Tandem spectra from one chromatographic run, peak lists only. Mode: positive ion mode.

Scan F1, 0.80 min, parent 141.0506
No.|m/z|I
1|119.0192|100
2|101.0255|48
3|137.0295|43
4|119.0361|31
5|100.0248|14
6|101.0088|9
7|118.0352|8
8|113.9639|7
9|114.0403|7
10|131.9743|6
11|132.0506|6
12|105.0036|5
13|72.9378|4
14|83.0149|4

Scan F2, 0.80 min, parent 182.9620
No.|m/z|I
1|134.9989|100
2|162.9937|95
3|153.0094|64
4|172.9779|11
5|144.9831|9
6|116.9884|9
7|105.0036|5
8|158.0148|2

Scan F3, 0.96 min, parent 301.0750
No.|m/z|I
1|301.0751|100
2|164.9206|83
3|232.9083|13

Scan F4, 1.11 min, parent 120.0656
No.|m/z|I
1|74.0607|100
2|102.0554|24
3|84.0450|4

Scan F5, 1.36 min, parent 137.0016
No.|m/z|I
1|116.0052|100
2|86.0039|96
3|107.0001|70
4|76.9987|37
5|95.0091|11
6|79.0216|9
7|120.0014|8
8|108.9948|8
9|97.9947|4
10|110.9962|4
11|107.9898|3
12|99.9899|3

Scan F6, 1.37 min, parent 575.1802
No.|m/z|I
1|232.0614|100
2|233.0648|61
3|366.1089|58
4|365.1056|36
5|203.0531|17
6|144.9929|8
7|185.0417|8
8|204.0558|7
9|186.0458|3
10|293.0712|3
11|251.0612|3
12|499.5258|3
13|250.0587|2
14|170.8160|2

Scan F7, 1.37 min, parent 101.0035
No.|m/z|I
1|101.0036|100
2|84.0815|4
3|73.0403|2
4|88.0006|2
5|87.0021|2
6|86.0043|2
7|97.9184|2

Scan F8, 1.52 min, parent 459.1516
No.|m/z|I
1|232.0615|100
2|233.0643|80
3|134.0325|42
4|250.0793|22
5|251.0838|20
6|135.0366|12
7|144.9938|11
8|72.0816|10
9|118.0868|10
10|210.0797|8
11|134.0415|5
12|173.8868|5
13|251.1087|5
14|284.9753|5

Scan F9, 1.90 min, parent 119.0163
No.|m/z|I
1|119.0164|100
2|91.0547|96
3|86.0041|41
4|95.0094|13
5|108.0169|10
6|76.9989|9
7|79.0218|5
8|116.0055|5
9|73.0847|3
10|87.0019|3
11|100.0013|3
12|107.0002|2
13|72.9378|2
14|102.0917|2

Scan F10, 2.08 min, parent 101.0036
No.|m/z|I
1|82.0117|100
2|101.0035|34
3|83.0497|26
4|91.0170|22
5|73.0113|19
6|87.0020|17
7|73.0292|11
8|73.0654|9
9|89.0025|8
10|78.0152|8
11|73.0065|8
12|86.0040|7
13|96.0071|7
14|90.0238|7

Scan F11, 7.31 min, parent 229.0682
No.|m/z|I
1|116.0708|100
2|86.0970|56
3|70.0658|20

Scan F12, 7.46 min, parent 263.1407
No.|m/z|I
1|70.0658|100
2|86.0969|45
3|263.1392|19
4|150.0583|8
5|104.0532|2

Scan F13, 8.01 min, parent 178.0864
No.|m/z|I
1|178.0848|100
2|150.0913|74
3|160.0756|48
4|119.0494|42
5|91.0548|33
6|137.0459|31
7|136.0758|28
8|132.0807|23
9|147.0440|19
10|122.0602|17
11|121.0650|13
12|150.0544|12
13|108.0448|11
14|132.0441|9

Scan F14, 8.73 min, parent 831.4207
No.|m/z|I
1|831.4195|100
2|262.1525|58
3|375.2368|33
4|479.1720|11
5|190.0951|9
6|272.1384|5
7|290.1483|4
8|84.0816|4
9|86.0972|3
10|205.1322|3
11|357.2278|3
12|163.0853|3
13|604.2628|2
14|356.1015|2

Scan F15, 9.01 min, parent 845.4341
No.|m/z|I
1|845.4345|100
2|262.1526|18
3|732.3511|11
4|375.2378|9
5|493.1854|7
6|462.2474|3
7|205.1320|3
8|289.1642|3
9|618.2744|3
10|550.2096|3
11|190.0949|3
12|357.2285|3
13|385.2207|2
14|168.0095|2

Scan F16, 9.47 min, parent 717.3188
No.|m/z|I
1|279.1678|100
2|197.0810|41
3|218.1517|21
4|169.0860|15
5|247.1077|9
6|421.1504|5
7|261.1482|4
8|461.1436|4
9|279.2026|4
10|219.1127|4
11|141.0545|4
12|188.0710|3
13|125.0600|3
14|83.0861|3

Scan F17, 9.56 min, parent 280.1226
No.|m/z|I
1|197.0682|100
2|196.0652|66
3|263.1149|19
4|246.0885|7
5|148.0618|6
6|149.0661|4
7|209.0684|3
8|180.0420|2
9|166.0724|2

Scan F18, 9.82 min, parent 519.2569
No.|m/z|I
1|519.2556|100
2|319.1151|76
3|261.0732|27
4|373.1618|8
5|391.1725|7
6|233.0783|5
7|217.0471|4
8|151.0730|3
9|245.0782|2
10|232.0703|2
11|223.1304|2

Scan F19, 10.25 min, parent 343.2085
No.|m/z|I
1|95.0860|100
2|81.0705|100
3|133.1012|83
4|115.0504|78
5|109.1015|77
6|93.0704|73
7|107.0859|68
8|105.0703|65
9|86.0970|63
10|261.1849|59
11|289.1796|58
12|119.0857|56
13|125.0962|55
14|97.0652|53

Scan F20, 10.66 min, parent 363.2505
No.|m/z|I
1|81.0704|100
2|95.0860|99
3|93.0703|96
4|303.1929|92
5|107.0859|91
6|321.2030|74
7|125.0962|69
8|119.0857|66
9|121.1013|64
10|105.0702|64
11|291.1949|61
12|133.1012|61
13|109.1015|58
14|79.0548|56

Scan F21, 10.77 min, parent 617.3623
No.|m/z|I
1|617.3601|100
2|359.1828|44
3|417.2245|41
4|151.0731|3
5|483.2931|3
6|489.2825|2
7|317.2088|2
8|135.0806|2
9|107.0859|2
10|223.1307|2
11|433.2209|2
12|373.2351|1
13|315.1567|1
14|435.2260|1

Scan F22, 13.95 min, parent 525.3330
No.|m/z|I
1|109.1017|100
2|81.0706|98
3|93.0705|86
4|83.0860|79
5|95.0863|72
6|156.1386|64
7|105.0706|64
8|135.1172|63
9|119.0858|55
10|79.0549|50
11|147.1177|49
12|133.1013|48
13|227.1288|47
14|121.1019|46

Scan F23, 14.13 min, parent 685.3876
No.|m/z|I
1|653.3661|100
2|503.2605|20
3|471.2354|18
4|635.3555|18
5|453.2246|13
6|583.3240|10
7|409.2345|8
8|521.3232|7
9|565.3134|6
10|425.2298|6
11|233.1148|5
12|539.3337|4
13|163.0730|4
14|443.2405|4

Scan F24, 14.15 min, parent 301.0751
No.|m/z|I
1|301.0753|100
2|86.0065|6
3|227.1185|5
4|153.0659|4
5|70.0657|4
6|95.0857|4
7|130.0653|3
8|93.0703|3
9|255.1137|3
10|81.0707|3
11|105.0702|3
12|109.1019|2
13|107.0855|2
14|121.1015|2

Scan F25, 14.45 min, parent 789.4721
No.|m/z|I
1|789.4611|100
2|93.0705|13
3|109.1018|10
4|95.0861|8
5|107.0862|8
6|346.7146|7
7|81.0706|7
8|730.8920|7
9|229.9082|6
10|111.0808|6
11|216.8891|6
12|95.0502|5
13|230.1139|5
14|125.0966|5

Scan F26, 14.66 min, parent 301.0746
No.|m/z|I
1|301.0753|100
2|255.1130|12
3|283.1745|6

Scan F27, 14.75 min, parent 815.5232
No.|m/z|I
1|815.5254|100
2|95.0861|17
3|519.2925|15
4|107.0861|14
5|537.2998|13
6|81.0708|13
7|93.0703|9
8|85.0288|9
9|83.0859|8
10|79.0547|7
11|73.0292|6
12|156.1895|5
13|139.0638|5
14|129.0550|5

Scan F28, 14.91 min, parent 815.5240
No.|m/z|I
1|815.5246|100
2|535.2849|12
3|81.0705|11
4|107.0859|10
5|95.0860|10
6|521.3055|10
7|79.0549|7
8|93.0703|7
9|153.0912|7
10|85.0291|6
11|91.0547|6
12|125.0964|6
13|185.1178|5
14|83.0861|5

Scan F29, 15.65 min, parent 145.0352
No.|m/z|I
1|122.0194|100
2|97.0080|15
3|121.9664|10
4|145.0353|5
5|99.0445|3
6|78.9976|2

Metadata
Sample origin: Streptomyces scabies
Mass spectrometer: Q Exactive
Study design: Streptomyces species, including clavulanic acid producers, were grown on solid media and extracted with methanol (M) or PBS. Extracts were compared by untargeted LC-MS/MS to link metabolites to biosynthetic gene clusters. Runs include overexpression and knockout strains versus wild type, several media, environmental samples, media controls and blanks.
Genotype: wild type
Extract: methanol
Medium: OBA
Data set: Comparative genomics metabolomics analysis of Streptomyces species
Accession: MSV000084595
